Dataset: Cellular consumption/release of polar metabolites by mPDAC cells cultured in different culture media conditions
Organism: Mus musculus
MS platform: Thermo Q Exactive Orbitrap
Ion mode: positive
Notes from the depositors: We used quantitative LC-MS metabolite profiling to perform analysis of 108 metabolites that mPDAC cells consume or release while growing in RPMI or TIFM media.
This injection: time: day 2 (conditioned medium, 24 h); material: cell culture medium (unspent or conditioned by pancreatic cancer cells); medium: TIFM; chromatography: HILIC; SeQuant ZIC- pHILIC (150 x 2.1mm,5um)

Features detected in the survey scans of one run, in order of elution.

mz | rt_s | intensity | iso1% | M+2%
150.113 | 372 | 1.4e5 | - | -
189.124 | 372 | 1.3e5 | - | -
172.097 | 372 | 1.2e5 | - | -
98.802 | 372 | 7.9e4 | - | -
132.086 | 373 | 6.5e5 | - | -
146.981 | 373 | 4.6e5 | - | -
98.002 | 373 | 1.1e5 | - | -
103.087 | 373 | 1.0e5 | - | -
132.089 | 374 | 7.8e5 | - | -
152.048 | 374 | 3.8e5 | - | -
114.055 | 374 | 3.1e5 | - | -
257.150 | 374 | 2.4e5 | - | -
148.061 | 374 | 1.8e5 | - | -
237.137 | 375 | 3.8e5 | - | -
152.074 | 375 | 2.7e5 | - | -
400.888 | 375 | 1.4e5 | - | -
224.125 | 376 | 1.4e5 | - | -
440.386 | 376 | 1.3e5 | - | -
340.858 | 376 | 1.2e5 | - | -
85.029 | 378 | 9.0e5 | - | -
74.097 | 378 | 6.9e5 | - | -
356.261 | 378 | 2.0e5 | - | -
102.091 | 379 | 2.3e5 | - | -
865.331 | 379 | 1.9e5 | - | -
226.181 | 379 | 1.7e5 | - | -
336.327 | 379 | 1.3e5 | - | -
204.102 | 380 | 5.6e5 | - | -
223.158 | 380 | 1.7e5 | - | -
162.105 | 380 | 1.7e5 | - | -
204.108 | 381 | 6.8e5 | - | -
88.784 | 381 | 1.9e5 | - | -
679.294 | 381 | 1.7e5 | - | -
172.055 | 382 | 7.3e5 | - | -
204.081 | 382 | 7.1e5 | - | -
191.104 | 382 | 2.3e5 | - | -
98.840 | 382 | 2.0e5 | - | -
354.338 | 383 | 2.4e5 | - | -
104.427 | 383 | 1.9e5 | - | -
118.089 | 383 | 1.7e5 | - | -
117.103 | 385 | 6.2e5 | - | -
